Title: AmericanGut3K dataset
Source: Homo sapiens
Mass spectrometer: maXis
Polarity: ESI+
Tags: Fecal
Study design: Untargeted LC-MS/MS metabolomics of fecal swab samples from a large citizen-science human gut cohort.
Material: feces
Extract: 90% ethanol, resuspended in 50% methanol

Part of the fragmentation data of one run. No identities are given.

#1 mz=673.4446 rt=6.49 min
* (673.449 1000)
* (671.430 169)
* (133.084 151)
* (89.058 116)
* (670.431 101)
* (121.065 82)
* (670.507 77)
* (291.229 68)
* (87.045 59)
* (247.203 56)
* (670.929 56)
* (326.276 52)
* (85.099 50)
* (227.197 48)

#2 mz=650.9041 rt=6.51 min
* (325.275 1000)
* (648.423 522)
* (133.084 415)
* (89.061 379)
* (648.929 339)
* (647.428 322)
* (591.315 319)
* (532.303 316)
* (649.395 276)
* (131.083 239)
* (247.201 239)
* (628.390 233)
* (531.288 216)
* (177.117 209)

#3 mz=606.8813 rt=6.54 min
* (606.880 1000)
* (247.205 487)
* (133.084 477)
* (325.270 472)
* (604.686 384)
* (89.058 299)
* (291.237 289)
* (605.024 255)
* (604.397 245)
* (131.070 227)
* (309.278 209)
* (155.099 180)
* (85.100 175)
* (165.090 175)

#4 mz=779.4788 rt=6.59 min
* (779.479 1000)
* (775.518 68)
* (777.490 65)
* (227.198 48)
* (776.513 44)
* (228.207 38)
* (325.273 34)
* (733.472 17)
* (161.133 15)
* (177.111 15)
* (639.375 14)
* (133.082 13)
* (776.799 11)
* (159.114 10)

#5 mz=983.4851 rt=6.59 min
* (983.488 1000)
* (981.509 372)
* (923.470 187)
* (981.644 176)
* (683.383 147)
* (623.352 125)
* (861.463 112)
* (921.486 89)
* (863.431 75)
* (924.474 74)
* (684.385 73)
* (147.115 70)
* (864.450 68)
* (803.409 58)

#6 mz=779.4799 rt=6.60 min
* (779.477 1000)
* (227.199 101)
* (228.203 76)
* (775.519 60)
* (776.507 58)
* (777.509 50)
* (325.275 40)
* (776.438 32)
* (247.207 20)
* (133.090 16)
* (285.215 14)
* (543.319 13)
* (735.491 13)
* (89.055 13)

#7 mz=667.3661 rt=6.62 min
* (227.199 1000)
* (667.367 782)
* (665.382 250)
* (325.273 243)
* (607.347 187)
* (547.323 145)
* (487.300 99)
* (89.058 87)
* (608.356 81)
* (664.373 78)
* (228.205 73)
* (664.446 68)
* (545.342 64)
* (606.368 54)

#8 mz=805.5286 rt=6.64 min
* (805.528 1000)
* (227.198 60)
* (801.574 48)
* (133.084 45)
* (802.604 34)
* (117.089 32)
* (629.369 32)
* (325.272 28)
* (803.478 27)
* (569.354 26)
* (307.263 25)
* (381.286 24)
* (177.114 22)
* (689.380 22)

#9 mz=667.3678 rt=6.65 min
* (227.198 1000)
* (667.368 886)
* (665.380 240)
* (547.323 201)
* (607.342 199)
* (325.273 160)
* (487.305 127)
* (548.324 103)
* (608.347 92)
* (664.371 82)
* (228.203 75)
* (177.112 72)
* (427.285 72)
* (89.058 70)

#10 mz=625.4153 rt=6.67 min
* (622.029 1000)
* (623.031 284)
* (227.199 173)
* (540.005 103)
* (558.014 47)
* (393.969 46)

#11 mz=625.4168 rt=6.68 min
* (622.029 1000)
* (623.032 272)
* (227.200 151)
* (540.006 80)
* (245.936 51)
* (289.942 44)
* (331.953 44)

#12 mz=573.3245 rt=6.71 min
* (573.326 1000)
* (255.232 176)
* (501.300 137)
* (89.059 65)
* (570.352 50)
* (571.345 49)
* (177.112 48)
* (499.326 39)
* (135.115 37)
* (133.085 35)
* (259.243 33)
* (502.307 33)
* (227.196 31)
* (347.129 31)

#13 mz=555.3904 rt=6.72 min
* (227.199 1000)
* (228.203 126)
* (555.391 107)
* (255.232 92)

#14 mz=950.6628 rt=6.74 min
* (255.229 1000)
* (950.665 296)
* (256.234 176)
* (133.084 85)
* (89.060 42)
* (177.111 40)

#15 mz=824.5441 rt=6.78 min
* (824.544 1000)
* (255.229 29)
* (820.584 22)
* (595.327 19)
* (256.233 18)
* (257.237 12)

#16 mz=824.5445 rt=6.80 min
* (824.544 1000)
* (256.234 31)
* (255.229 29)
* (820.587 28)
* (595.331 17)
* (821.600 13)

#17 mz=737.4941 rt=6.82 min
* (735.488 1000)
* (737.494 102)

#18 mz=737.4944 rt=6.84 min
* (735.488 1000)
* (737.494 101)

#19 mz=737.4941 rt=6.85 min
* (735.488 1000)
* (737.494 104)

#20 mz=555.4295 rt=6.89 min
* (255.231 1000)
* (256.234 188)
* (537.400 131)
* (555.429 59)
* (538.403 42)

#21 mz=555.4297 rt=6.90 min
* (255.230 1000)
* (256.234 160)
* (537.399 134)
* (555.428 53)
* (538.404 42)

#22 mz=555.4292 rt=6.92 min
* (255.230 1000)
* (256.234 166)
* (537.400 132)
* (555.428 57)
* (538.403 44)

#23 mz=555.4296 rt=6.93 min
* (255.230 1000)
* (256.234 167)
* (537.399 144)
* (555.430 59)
* (538.402 51)

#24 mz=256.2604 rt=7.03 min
* (256.260 1000)
* (88.074 24)
* (200.199 22)
* (124.945 22)
* (177.804 20)
* (239.145 17)
* (93.067 15)
* (163.149 15)
* (143.078 14)
* (199.119 14)
* (81.070 12)
* (85.102 12)
* (214.254 12)
* (114.091 12)

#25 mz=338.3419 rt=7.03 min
* (109.101 1000)
* (149.128 872)
* (181.108 847)
* (127.110 770)
* (86.059 744)
* (95.086 718)
* (321.332 718)
* (279.234 693)
* (148.120 641)
* (121.100 616)
* (145.102 564)
* (296.329 539)
* (241.228 487)
* (336.296 462)

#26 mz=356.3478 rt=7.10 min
* (338.341 1000)
* (331.303 413)
* (354.319 358)
* (313.293 320)
* (332.303 229)
* (97.101 220)
* (339.336 187)
* (240.234 168)
* (119.090 132)
* (236.136 132)
* (314.298 132)
* (321.313 113)
* (185.169 107)
* (295.230 102)

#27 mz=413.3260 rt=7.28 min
* (413.329 1000)
* (307.264 171)
* (121.096 110)
* (117.070 100)
* (107.085 97)
* (411.201 97)
* (266.189 94)
* (81.071 87)
* (331.173 80)
* (83.086 64)
* (277.255 60)
* (298.258 60)
* (309.263 60)
* (351.289 60)

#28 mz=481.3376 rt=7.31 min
* (283.262 1000)
* (479.335 415)
* (133.084 274)
* (89.059 266)
* (284.267 197)
* (177.111 163)
* (221.137 62)
* (285.267 58)
* (265.163 55)
* (155.098 47)
* (146.093 44)

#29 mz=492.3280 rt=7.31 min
* (283.261 1000)
* (171.139 382)
* (284.271 226)
* (89.058 106)
* (255.229 89)
* (133.085 83)
* (333.191 72)
* (83.085 63)
* (95.086 44)
* (210.116 44)

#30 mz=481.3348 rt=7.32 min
* (283.263 1000)
* (284.264 225)
* (133.084 217)
* (89.058 202)
* (479.333 148)
* (177.112 121)
* (239.237 53)
* (131.070 49)

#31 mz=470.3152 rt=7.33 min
* (283.261 1000)
* (284.264 94)
* (89.057 81)
* (470.312 77)
* (239.236 54)
* (240.236 40)

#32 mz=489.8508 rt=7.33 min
* (283.261 1000)
* (488.296 296)
* (284.266 214)
* (255.230 159)
* (89.059 119)
* (171.136 107)
* (239.232 60)
* (177.106 47)
* (95.086 45)
* (285.270 45)

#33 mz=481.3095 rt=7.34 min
* (481.307 1000)
* (283.261 938)
* (284.265 214)
* (89.059 167)
* (133.086 149)
* (479.336 130)
* (177.111 120)
* (155.099 48)
* (221.139 44)
* (239.232 38)

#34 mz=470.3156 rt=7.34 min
* (283.261 1000)
* (284.266 228)
* (239.234 93)
* (470.313 92)
* (133.084 91)
* (89.056 83)

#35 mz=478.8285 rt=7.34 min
* (283.262 1000)
* (284.264 245)
* (133.083 169)
* (89.059 142)
* (177.111 62)
* (155.099 44)

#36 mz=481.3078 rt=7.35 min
* (481.308 1000)
* (283.261 739)
* (133.084 180)
* (284.265 153)
* (89.058 132)
* (177.111 101)
* (479.335 61)
* (239.235 47)

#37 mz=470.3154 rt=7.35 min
* (283.262 1000)
* (470.318 191)
* (284.266 183)
* (239.234 133)
* (177.108 91)
* (89.059 75)
* (133.083 64)
* (210.116 51)
* (81.069 50)
* (166.093 46)
* (144.072 46)

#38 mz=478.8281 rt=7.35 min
* (283.262 1000)
* (89.059 176)
* (133.084 167)
* (284.267 164)
* (177.110 54)

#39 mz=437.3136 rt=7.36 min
* (283.261 1000)
* (89.057 232)
* (133.083 212)
* (98.984 175)
* (284.264 146)
* (177.113 118)
* (239.238 101)
* (109.100 66)
* (155.100 51)
* (267.165 49)
* (134.090 48)
* (435.366 48)
* (435.310 48)
* (221.127 46)

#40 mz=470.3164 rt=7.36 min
* (283.262 1000)
* (470.316 178)
* (284.267 154)
* (133.086 77)
* (89.059 75)
* (239.238 67)
* (177.110 48)
* (351.200 47)
* (166.095 41)

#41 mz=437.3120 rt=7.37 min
* (283.261 1000)
* (89.060 261)
* (133.085 244)
* (98.982 100)
* (177.114 97)
* (284.264 95)
* (109.102 52)
* (239.233 52)
* (435.298 51)

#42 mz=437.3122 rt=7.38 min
* (283.262 1000)
* (133.084 229)
* (284.267 182)
* (89.057 174)
* (177.111 174)
* (95.083 55)
* (98.983 50)
* (155.101 42)

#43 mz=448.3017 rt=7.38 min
* (283.262 1000)
* (255.228 245)
* (171.139 221)
* (98.983 195)
* (284.270 190)
* (133.080 101)
* (172.140 99)
* (97.099 98)
* (239.239 94)
* (256.237 92)
* (89.057 88)
* (85.099 87)
* (296.199 70)
* (179.118 68)

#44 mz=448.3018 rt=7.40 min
* (283.259 1000)
* (255.229 280)
* (284.263 187)
* (133.082 158)
* (285.266 129)
* (171.140 97)
* (239.241 97)
* (85.103 96)
* (89.057 87)
* (267.178 87)
* (95.084 85)
* (210.112 75)
* (281.767 68)
* (281.155 64)

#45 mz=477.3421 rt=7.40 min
* (255.231 1000)
* (283.262 264)
* (256.233 228)
* (87.042 52)
* (99.077 47)
* (83.087 40)

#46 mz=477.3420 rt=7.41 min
* (255.231 1000)
* (256.238 188)
* (283.258 156)
* (89.057 70)
* (133.083 49)

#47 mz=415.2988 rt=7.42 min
* (283.261 1000)
* (89.058 482)
* (133.083 410)
* (355.280 212)
* (284.265 205)
* (295.263 154)
* (175.097 111)
* (239.238 111)
* (139.150 99)
* (412.764 87)
* (177.110 71)
* (311.216 71)
* (109.101 65)
* (81.069 62)

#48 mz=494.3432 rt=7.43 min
* (255.233 1000)
* (309.276 877)
* (310.279 358)
* (89.057 291)
* (177.112 168)
* (155.097 151)
* (133.081 137)
* (256.230 132)
* (283.263 130)
* (435.306 96)
* (102.052 87)
* (121.103 84)
* (175.128 79)
* (109.028 72)

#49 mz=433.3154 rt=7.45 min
* (255.231 1000)
* (98.983 269)
* (256.232 182)
* (283.261 81)
* (235.239 53)
* (171.135 51)
* (267.171 49)
* (199.167 47)
* (287.975 44)

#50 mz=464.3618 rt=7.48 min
* (283.260 1000)
* (284.265 291)
* (255.230 253)
* (163.092 70)
* (249.139 65)
* (227.195 60)
* (191.183 53)
* (133.087 50)
* (423.688 48)
* (103.075 47)
* (163.149 43)
* (83.084 42)
* (97.101 42)
* (99.079 42)

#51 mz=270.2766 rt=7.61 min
* (270.278 1000)
* (83.082 30)
* (95.085 19)
* (169.121 19)

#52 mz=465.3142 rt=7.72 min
* (465.315 1000)
* (463.292 99)
* (405.294 93)
* (345.265 86)
* (435.372 78)
* (285.174 74)
* (421.239 66)
* (406.297 64)
* (119.068 62)
* (189.126 62)
* (137.131 60)
* (287.013 58)
* (410.029 56)
* (223.064 51)

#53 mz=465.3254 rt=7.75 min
* (405.295 1000)
* (134.085 280)
* (144.084 280)
* (399.204 257)
* (167.017 240)
* (406.296 228)
* (224.066 194)
* (289.283 194)
* (314.726 189)
* (445.351 189)
* (227.205 183)
* (89.052 171)
* (283.164 171)
* (289.170 166)

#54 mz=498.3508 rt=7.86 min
* (311.293 1000)
* (312.298 396)
* (89.058 232)
* (498.348 202)
* (133.083 181)
* (495.320 93)
* (177.109 88)
* (495.834 51)
* (87.045 47)

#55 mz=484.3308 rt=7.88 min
* (311.292 1000)
* (227.201 156)
* (312.294 136)
* (481.351 107)
* (166.092 89)
* (313.297 75)
* (343.250 72)
* (267.264 66)
* (89.059 64)
* (337.755 53)
* (177.116 43)
* (172.137 42)
* (176.152 42)
* (268.264 42)

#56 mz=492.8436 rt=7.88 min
* (311.293 1000)
* (89.058 208)
* (133.085 202)
* (312.298 180)
* (177.110 132)
* (297.278 104)
* (171.136 77)
* (227.198 76)
* (199.166 59)
* (221.139 50)

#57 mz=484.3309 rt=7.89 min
* (311.294 1000)
* (312.297 344)
* (95.084 109)
* (177.110 91)
* (267.265 78)
* (89.059 77)
* (188.100 75)
* (351.200 64)
* (481.346 42)
* (133.081 41)
* (171.133 40)
* (210.114 40)

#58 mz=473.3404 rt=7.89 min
* (311.292 1000)
* (133.083 149)
* (89.058 133)
* (171.135 125)
* (312.297 119)
* (177.109 73)
* (227.199 71)
* (199.169 70)
* (117.088 60)
* (471.332 58)
* (221.136 51)
* (313.298 51)

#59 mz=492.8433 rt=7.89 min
* (311.294 1000)
* (89.059 236)
* (133.084 165)
* (312.299 146)
* (177.109 66)
* (297.281 61)

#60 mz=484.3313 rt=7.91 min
* (311.294 1000)
* (312.299 178)
* (89.058 108)
* (133.084 73)
* (267.267 73)
* (313.306 69)

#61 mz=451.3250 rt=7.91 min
* (311.294 1000)
* (312.294 271)
* (89.058 265)
* (133.084 237)
* (177.109 124)
* (227.201 96)
* (267.265 79)
* (183.170 49)
* (221.134 42)

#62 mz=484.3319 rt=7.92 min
* (311.294 1000)
* (312.297 161)
* (133.083 89)
* (267.268 70)
* (89.055 67)
* (313.308 50)
* (83.083 41)

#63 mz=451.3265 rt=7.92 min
* (311.294 1000)
* (89.058 384)
* (312.295 295)
* (171.134 178)
* (133.082 161)
* (227.204 101)
* (183.174 100)
* (95.084 88)
* (177.112 85)
* (131.069 73)
* (87.042 70)
* (381.261 63)
* (86.104 56)
* (134.087 56)

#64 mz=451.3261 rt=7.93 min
* (311.293 1000)
* (133.085 353)
* (89.058 326)
* (312.297 264)
* (177.110 163)
* (267.266 92)
* (171.139 89)
* (265.163 70)
* (227.202 58)
* (221.136 53)
* (313.308 51)
* (87.042 40)

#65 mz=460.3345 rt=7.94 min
* (311.294 1000)
* (283.260 675)
* (312.293 365)
* (458.273 124)
* (83.083 118)
* (133.089 108)
* (170.013 99)
* (89.066 86)
* (137.123 68)
* (139.145 63)
* (199.131 63)
* (81.069 61)
* (89.042 61)
* (177.107 59)

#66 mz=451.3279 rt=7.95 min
* (311.294 1000)
* (133.084 368)
* (89.059 266)
* (312.295 198)
* (177.111 179)
* (221.136 145)
* (171.136 92)
* (267.267 48)
* (90.062 46)
* (227.198 45)
* (313.296 40)

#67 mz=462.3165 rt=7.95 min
* (283.262 1000)
* (311.293 502)
* (284.266 191)
* (312.296 100)
* (89.059 88)
* (133.082 79)
* (285.268 72)
* (227.197 57)
* (83.085 45)

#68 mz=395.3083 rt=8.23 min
* (395.313 1000)
* (393.321 180)
* (393.212 115)
* (287.928 69)
* (93.067 54)
* (149.135 54)
* (157.118 45)
* (201.160 45)
* (247.232 45)
* (354.311 45)
* (292.205 43)
* (345.353 37)
* (393.173 37)

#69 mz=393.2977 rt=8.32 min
* (393.302 1000)
* (149.021 133)
* (109.100 125)
* (391.281 110)
* (366.379 68)
* (245.219 53)
* (126.946 48)
* (135.112 45)
* (391.141 43)
* (199.173 40)

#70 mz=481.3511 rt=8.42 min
* (87.044 1000)
* (107.071 746)
* (203.123 610)
* (133.082 593)
* (196.111 593)
* (169.066 542)
* (228.204 492)
* (151.145 458)
* (132.096 424)
* (423.344 390)
* (479.239 390)
* (359.330 356)
* (171.026 339)
* (319.293 339)

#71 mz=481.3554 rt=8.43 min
* (203.132 1000)
* (87.042 857)
* (131.914 829)
* (121.102 800)
* (479.249 800)
* (479.532 743)
* (148.119 714)
* (227.200 714)
* (397.936 657)
* (233.175 629)
* (283.268 514)
* (402.151 514)

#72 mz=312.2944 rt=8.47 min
* (312.299 1000)
* (310.310 221)
* (111.120 159)
* (79.055 135)
* (109.098 135)
* (202.154 115)
* (284.291 82)
* (310.760 82)

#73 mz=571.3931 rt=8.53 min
* (569.403 1000)
* (115.108 96)
* (173.148 86)
* (81.029 73)
* (227.196 61)
* (117.088 60)
* (231.190 56)
* (117.061 52)
* (175.132 46)
* (233.172 45)

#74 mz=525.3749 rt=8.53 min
* (525.378 1000)
* (405.366 184)
* (523.609 161)
* (183.173 147)
* (345.341 137)
* (523.360 137)
* (522.388 130)
* (467.359 124)
* (199.170 117)
* (101.093 114)
* (286.275 114)
* (273.190 110)
* (255.160 107)
* (465.382 107)

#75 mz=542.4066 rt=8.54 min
* (283.263 1000)
* (284.266 532)
* (540.533 396)
* (199.127 337)
* (256.265 292)
* (232.176 266)
* (211.128 253)
* (540.389 240)
* (517.495 214)
* (285.294 208)
* (364.705 201)
* (175.134 195)
* (89.061 188)
* (135.113 188)

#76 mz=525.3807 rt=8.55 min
* (525.379 1000)
* (311.300 112)
* (345.345 102)
* (523.268 102)
* (462.355 89)
* (517.670 87)
* (249.252 84)
* (509.362 82)
* (199.173 79)
* (315.269 74)
* (191.899 69)
* (522.346 69)
* (263.239 67)
* (219.212 65)

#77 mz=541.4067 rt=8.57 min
* (541.409 1000)
* (283.286 102)
* (283.262 79)
* (199.133 75)
* (539.402 51)
* (229.142 36)
* (284.267 30)
* (261.168 27)
* (424.477 26)
* (538.533 26)
* (203.129 25)
* (300.307 25)
* (117.090 24)
* (510.280 24)

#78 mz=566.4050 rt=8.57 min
* (227.198 1000)
* (311.295 306)
* (282.279 208)
* (199.131 177)
* (175.132 139)
* (309.278 100)
* (283.265 84)
* (327.342 82)
* (116.068 73)
* (310.308 73)
* (204.139 71)
* (312.290 71)
* (167.018 69)
* (255.228 69)

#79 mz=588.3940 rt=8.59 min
* (227.200 1000)
* (228.199 156)
* (585.431 119)
* (345.352 110)
* (586.420 107)
* (117.089 103)
* (199.162 72)
* (585.914 72)
* (586.052 72)
* (133.086 66)
* (558.014 65)
* (311.292 59)
* (177.110 58)
* (97.100 56)

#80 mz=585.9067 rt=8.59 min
* (227.200 1000)
* (199.166 194)
* (585.907 147)
* (309.279 124)
* (87.043 115)
* (199.129 108)
* (228.207 108)
* (95.084 103)
* (117.089 101)
* (109.100 85)
* (583.438 83)
* (345.348 80)
* (465.397 73)
* (234.810 68)

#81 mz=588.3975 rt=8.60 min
* (227.199 1000)
* (585.435 231)
* (228.202 154)
* (586.416 153)
* (345.350 126)
* (199.167 116)
* (133.086 101)
* (585.910 88)
* (115.110 73)
* (346.351 60)
* (255.228 56)
* (123.116 50)
* (586.057 49)
* (117.088 45)

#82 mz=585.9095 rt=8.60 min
* (227.199 1000)
* (585.906 158)
* (228.198 119)
* (81.068 114)
* (465.393 88)
* (171.138 78)
* (95.081 71)
* (256.233 70)
* (173.153 66)
* (525.323 60)
* (247.243 58)
* (117.090 55)
* (525.405 47)
* (558.017 47)

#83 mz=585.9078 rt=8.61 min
* (227.198 1000)
* (228.202 285)
* (585.908 156)
* (255.231 149)
* (345.355 125)
* (583.406 125)
* (86.059 105)
* (557.993 99)
* (558.023 96)
* (210.808 92)
* (582.909 90)
* (311.285 85)
* (137.135 83)
* (133.084 72)

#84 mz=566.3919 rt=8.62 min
* (227.199 1000)
* (228.202 404)
* (309.276 188)
* (282.272 107)
* (283.282 107)
* (311.288 102)
* (255.241 98)
* (199.134 63)
* (151.148 61)
* (165.160 61)
* (183.171 50)
* (360.278 50)
* (133.081 48)
* (270.277 47)

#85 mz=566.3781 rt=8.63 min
* (227.198 1000)
* (566.375 611)
* (228.203 158)
* (310.305 143)
* (564.396 126)
* (282.279 95)
* (309.273 84)
* (117.090 76)
* (564.485 67)
* (87.045 65)
* (283.267 63)
* (311.296 63)
* (177.109 57)
* (229.208 53)

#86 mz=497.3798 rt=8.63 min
* (497.381 1000)
* (98.984 130)
* (199.233 58)
* (83.084 57)
* (90.976 50)
* (141.167 46)
* (87.010 44)
* (480.370 41)
* (116.990 33)
* (179.168 33)
* (384.402 33)
* (475.408 33)
* (495.259 33)
* (137.126 32)

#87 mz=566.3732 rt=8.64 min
* (566.371 1000)
* (227.200 684)
* (228.203 123)
* (283.261 99)
* (282.280 89)
* (133.084 73)
* (199.163 73)
* (87.041 70)
* (310.307 64)
* (311.309 48)
* (563.894 48)
* (95.083 47)
* (309.271 47)
* (359.282 39)

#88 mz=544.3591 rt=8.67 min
* (227.200 1000)
* (544.358 933)
* (228.200 360)
* (541.412 212)
* (199.164 194)
* (309.277 194)
* (175.131 132)
* (101.095 114)
* (89.057 104)
* (186.121 93)
* (541.534 93)
* (541.456 83)
* (81.029 75)
* (265.177 75)

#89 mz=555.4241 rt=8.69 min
* (555.427 1000)
* (227.199 175)
* (553.407 36)
* (117.092 28)
* (87.043 22)
* (255.231 22)
* (373.376 21)
* (199.133 18)
* (552.511 17)
* (494.258 17)
* (116.068 16)
* (175.140 16)
* (165.159 14)
* (157.103 14)

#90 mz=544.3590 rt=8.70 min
* (544.359 1000)
* (227.199 222)
* (133.102 83)
* (283.259 74)
* (311.291 64)
* (536.949 64)
* (542.402 61)
* (186.121 58)
* (255.232 56)
* (200.173 54)
* (80.052 53)
* (127.110 51)
* (541.544 51)
* (542.737 50)

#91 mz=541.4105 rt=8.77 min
* (87.043 1000)
* (282.278 745)
* (300.293 725)
* (508.769 686)
* (538.543 647)
* (223.066 627)
* (131.072 549)
* (281.291 549)
* (299.281 529)
* (136.056 510)
* (538.511 510)
* (539.398 510)
* (203.127 490)
* (221.230 490)
